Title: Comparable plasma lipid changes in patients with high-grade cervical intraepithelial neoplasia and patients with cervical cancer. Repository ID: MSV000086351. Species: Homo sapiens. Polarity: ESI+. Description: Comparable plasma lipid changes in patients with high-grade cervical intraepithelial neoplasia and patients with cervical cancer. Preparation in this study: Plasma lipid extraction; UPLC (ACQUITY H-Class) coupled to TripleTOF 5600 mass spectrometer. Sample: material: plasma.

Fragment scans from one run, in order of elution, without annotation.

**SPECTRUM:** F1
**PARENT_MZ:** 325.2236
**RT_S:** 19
325.2245 [1.000];
325.2194 [0.944];
88.1122 [0.185];
280.1586 [0.185];
59.0676 [0.130];
88.1188 [0.130];
223.1097 [0.130];
264.8965 [0.130];
280.9016 [0.130];
280.9987 [0.130]

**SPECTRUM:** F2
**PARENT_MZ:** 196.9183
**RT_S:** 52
196.9180 [1.000];
113.0317 [0.132];
155.0841 [0.132];
113.0407 [0.085];
152.9240 [0.085];
179.1376 [0.085]

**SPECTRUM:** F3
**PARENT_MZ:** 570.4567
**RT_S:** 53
570.4585 [1.000];
570.4518 [0.446];
553.4211 [0.109];
177.1125 [0.054];
490.3261 [0.054];
508.9459 [0.054]

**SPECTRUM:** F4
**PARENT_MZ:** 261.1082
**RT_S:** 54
261.1069 [1.000];
200.9636 [0.084];
71.0876 [0.027]

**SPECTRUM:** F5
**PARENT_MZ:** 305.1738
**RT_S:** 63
288.2259 [1.000];
113.0574 [0.488];
200.1751 [0.488];
109.0995 [0.244]

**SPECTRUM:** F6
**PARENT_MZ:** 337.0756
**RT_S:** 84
337.0776 [1.000];
337.0724 [0.667];
59.0654 [0.601];
59.0698 [0.464];
279.0888 [0.131]

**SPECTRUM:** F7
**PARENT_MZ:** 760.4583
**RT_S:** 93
760.4649 [1.000];
760.4532 [0.703];
698.7597 [0.072];
758.0978 [0.072]

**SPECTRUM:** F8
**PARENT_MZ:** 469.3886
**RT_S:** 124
469.3923 [1.000];
469.3831 [0.831];
415.3537 [0.223];
433.3572 [0.223];
433.3661 [0.223];
433.3808 [0.223];
397.3433 [0.168];
415.3709 [0.168];
451.3825 [0.168];
367.3595 [0.109]

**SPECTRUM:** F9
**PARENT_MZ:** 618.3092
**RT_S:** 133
618.3167 [1.000];
618.3096 [0.790];
600.3279 [0.108];
128.9547 [0.051];
282.0518 [0.051];
321.3891 [0.051];
382.3531 [0.051];
432.8202 [0.051];
455.1979 [0.051];
455.3576 [0.051];
502.2372 [0.051];
512.0881 [0.051];
515.1044 [0.051];
515.1653 [0.051];
517.1234 [0.051];
520.3188 [0.051];
520.3510 [0.051]

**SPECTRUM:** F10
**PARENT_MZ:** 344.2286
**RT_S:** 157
344.2274 [1.000];
327.0746 [0.453];
327.2024 [0.453];
327.0823 [0.365];
327.1922 [0.271];
327.2101 [0.271];
327.0158 [0.182];
177.1124 [0.089];
250.9989 [0.089];
303.2084 [0.089];
327.0005 [0.089];
327.2740 [0.044];
327.3199 [0.044]

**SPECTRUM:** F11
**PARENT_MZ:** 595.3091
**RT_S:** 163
595.3079 [1.000];
595.3148 [0.946];
595.3010 [0.554];
577.4897 [0.109]

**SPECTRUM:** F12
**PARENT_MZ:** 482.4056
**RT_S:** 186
482.3986 [1.000];
482.4110 [0.735];
465.3813 [0.294];
465.3721 [0.183];
465.3660 [0.147];
283.1769 [0.072];
465.3600 [0.072];
62.0671 [0.036]

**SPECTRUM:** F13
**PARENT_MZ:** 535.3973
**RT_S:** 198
535.3994 [1.000];
535.3928 [0.799];
526.8877 [0.201];
527.3905 [0.152];
281.0512 [0.098];
519.1393 [0.098];
526.8617 [0.098]

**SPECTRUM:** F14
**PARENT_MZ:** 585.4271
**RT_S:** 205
585.4198 [1.000];
585.4266 [0.765];
527.1333 [0.075];
541.8648 [0.075];
567.4147 [0.075];
59.0633 [0.037];
564.0206 [0.037];
568.4956 [0.037];
583.6162 [0.037]

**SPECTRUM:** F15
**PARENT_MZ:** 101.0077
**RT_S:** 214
59.0623 [1.000];
83.0029 [1.000];
54.9893 [0.323];
55.0574 [0.323];
56.9927 [0.323];
57.0770 [0.323];
59.0504 [0.323];
59.0558 [0.323];
59.0721 [0.323];
60.0491 [0.323];
72.9412 [0.323];
83.0120 [0.323];
83.0866 [0.323];
84.0566 [0.323];
101.0059 [0.323]

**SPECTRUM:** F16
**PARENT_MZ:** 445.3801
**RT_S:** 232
445.3843 [1.000];
59.0645 [0.672];
429.0799 [0.672]

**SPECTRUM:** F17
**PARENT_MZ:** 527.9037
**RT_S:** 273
527.9034 [1.000];
527.9099 [0.610];
519.3938 [0.160];
519.4034 [0.129];
519.3745 [0.097];
519.3809 [0.097];
384.2365 [0.063];
510.8830 [0.063];
519.8769 [0.063]

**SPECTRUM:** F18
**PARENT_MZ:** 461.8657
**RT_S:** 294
445.1191 [1.000];
445.1251 [0.886];
445.1132 [0.668];
429.0742 [0.386];
461.8685 [0.386];
429.1005 [0.332];
453.3423 [0.332];
341.0056 [0.223];
429.0859 [0.223]

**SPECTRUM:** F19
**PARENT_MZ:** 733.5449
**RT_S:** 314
733.5383 [1.000];
731.2670 [0.129];
289.8738 [0.064];
627.7990 [0.064];
628.8615 [0.064]

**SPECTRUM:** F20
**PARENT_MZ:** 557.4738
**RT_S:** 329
437.4314 [1.000];
548.8797 [1.000];
549.3962 [1.000];
84.0809 [0.500]

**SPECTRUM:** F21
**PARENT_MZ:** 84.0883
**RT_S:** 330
84.0797 [1.000];
84.0823 [0.957];
84.0875 [0.450];
84.0771 [0.402];
84.0590 [0.100];
84.0435 [0.048]

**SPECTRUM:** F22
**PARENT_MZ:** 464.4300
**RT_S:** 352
447.3989 [1.000];
447.4108 [0.816];
447.3899 [0.687];
464.4311 [0.626];
447.3809 [0.374];
447.1180 [0.313];
447.4228 [0.313];
447.1270 [0.252];
74.0968 [0.190];
431.0778 [0.190];
431.1071 [0.190]

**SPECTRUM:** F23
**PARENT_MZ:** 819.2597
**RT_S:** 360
819.2595 [1.000];
819.2514 [0.696];
819.2676 [0.549];
59.0655 [0.098]

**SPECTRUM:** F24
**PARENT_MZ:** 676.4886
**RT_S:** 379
676.4788 [1.000];
676.4935 [0.567];
128.9513 [0.022];
184.0671 [0.022];
184.0805 [0.022];
303.1446 [0.022];
372.9024 [0.022];
430.8643 [0.022];
449.0118 [0.022];
452.8161 [0.022];
485.9407 [0.022];
552.8535 [0.022];
562.3486 [0.022];
572.8339 [0.022];
579.8859 [0.022];
587.9535 [0.022]

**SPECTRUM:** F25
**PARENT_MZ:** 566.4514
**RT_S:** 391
566.4534 [1.000];
566.4434 [0.683];
60.0599 [0.044];
88.1148 [0.044];
419.0364 [0.044];
444.8687 [0.044];
457.5243 [0.044];
461.4312 [0.044];
462.2115 [0.044];
473.3314 [0.044];
478.0338 [0.044];
478.8528 [0.044];
478.8837 [0.044]

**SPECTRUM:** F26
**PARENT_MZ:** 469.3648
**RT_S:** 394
469.3595 [1.000];
469.3687 [0.740];
411.1753 [0.085];
59.0709 [0.043];
383.9237 [0.043];
407.9015 [0.043]

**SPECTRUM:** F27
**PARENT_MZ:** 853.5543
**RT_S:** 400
853.5557 [1.000];
853.5475 [0.770];
793.8353 [0.107];
513.8120 [0.053]

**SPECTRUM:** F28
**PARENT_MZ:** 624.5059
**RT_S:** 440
624.5042 [1.000];
295.0979 [0.053];
181.1003 [0.027]

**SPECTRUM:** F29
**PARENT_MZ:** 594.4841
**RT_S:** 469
594.4772 [1.000];
594.4841 [0.693];
532.8427 [0.041];
57.0695 [0.020];
104.1121 [0.020];
285.1805 [0.020];
301.1430 [0.020];
428.8606 [0.020];
490.9086 [0.020];
505.9513 [0.020];
532.8915 [0.020];
534.2754 [0.020];
559.4741 [0.020];
563.7632 [0.020]

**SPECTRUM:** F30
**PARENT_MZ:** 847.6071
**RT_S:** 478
847.6015 [1.000];
570.5497 [0.853];
847.6097 [0.808];
847.6179 [0.626];
570.5429 [0.487];
570.5362 [0.481];
830.5800 [0.428];
830.5638 [0.366];
830.5882 [0.366];
830.5719 [0.336];
830.5434 [0.304];
830.5963 [0.274];
570.5665 [0.242]

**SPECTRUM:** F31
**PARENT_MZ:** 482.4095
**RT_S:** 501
482.4024 [1.000];
482.4148 [0.386];
465.3759 [0.223];
89.1180 [0.054];
100.9521 [0.054];
181.1956 [0.054];
254.0729 [0.054];
268.2139 [0.054];
283.1727 [0.054];
375.0773 [0.054];
378.0081 [0.054];
379.3113 [0.054];
405.2373 [0.054];
423.1650 [0.054];
424.1684 [0.054];
424.2295 [0.054]

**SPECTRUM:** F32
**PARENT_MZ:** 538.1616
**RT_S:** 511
538.1589 [1.000];
538.1655 [0.996];
417.0347 [0.172];
281.0536 [0.130];
505.0999 [0.130];
505.1158 [0.130];
521.1469 [0.130];
529.8301 [0.088];
521.1113 [0.084];
59.0753 [0.042]

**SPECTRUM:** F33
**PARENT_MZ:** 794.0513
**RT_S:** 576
794.0460 [1.000];
781.5502 [0.534];
780.5315 [0.459];
780.5789 [0.384];
781.5660 [0.308];
705.5951 [0.233];
781.5384 [0.233]

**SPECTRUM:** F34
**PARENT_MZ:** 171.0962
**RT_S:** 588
171.0988 [1.000];
171.0951 [0.842];
72.0500 [0.150];
89.0687 [0.150];
55.0577 [0.075];
58.0678 [0.075];
93.0553 [0.075];
104.9922 [0.075]

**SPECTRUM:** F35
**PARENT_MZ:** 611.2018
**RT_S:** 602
611.1945 [1.000];
611.2014 [0.838];
147.0675 [0.051]

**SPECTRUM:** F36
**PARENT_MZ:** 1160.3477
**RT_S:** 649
1160.3378 [1.000];
1160.3569 [0.958];
1160.3474 [0.817];
1156.7069 [0.070]

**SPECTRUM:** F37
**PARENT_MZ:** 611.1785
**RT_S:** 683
611.1868 [1.000];
611.1763 [0.729];
422.9676 [0.078];
604.4084 [0.078];
356.0822 [0.074];
221.0928 [0.037];
223.0804 [0.037];
223.9317 [0.037];
268.0034 [0.037];
281.0536 [0.037];
326.9752 [0.037];
355.0619 [0.037]

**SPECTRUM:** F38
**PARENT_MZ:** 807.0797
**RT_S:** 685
807.0814 [1.000];
807.0894 [0.750];
807.0693 [0.451];
749.5848 [0.402];
749.5964 [0.348];
749.5732 [0.299];
749.6196 [0.299]

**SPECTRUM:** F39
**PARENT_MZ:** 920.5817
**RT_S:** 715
920.5728 [1.000];
920.5942 [0.808];
920.5856 [0.688];
812.6014 [0.335];
862.6179 [0.156]

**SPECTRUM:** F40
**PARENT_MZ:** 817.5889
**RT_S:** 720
817.5813 [1.000];
817.5975 [0.665];
817.5894 [0.583];
759.6076 [0.053]
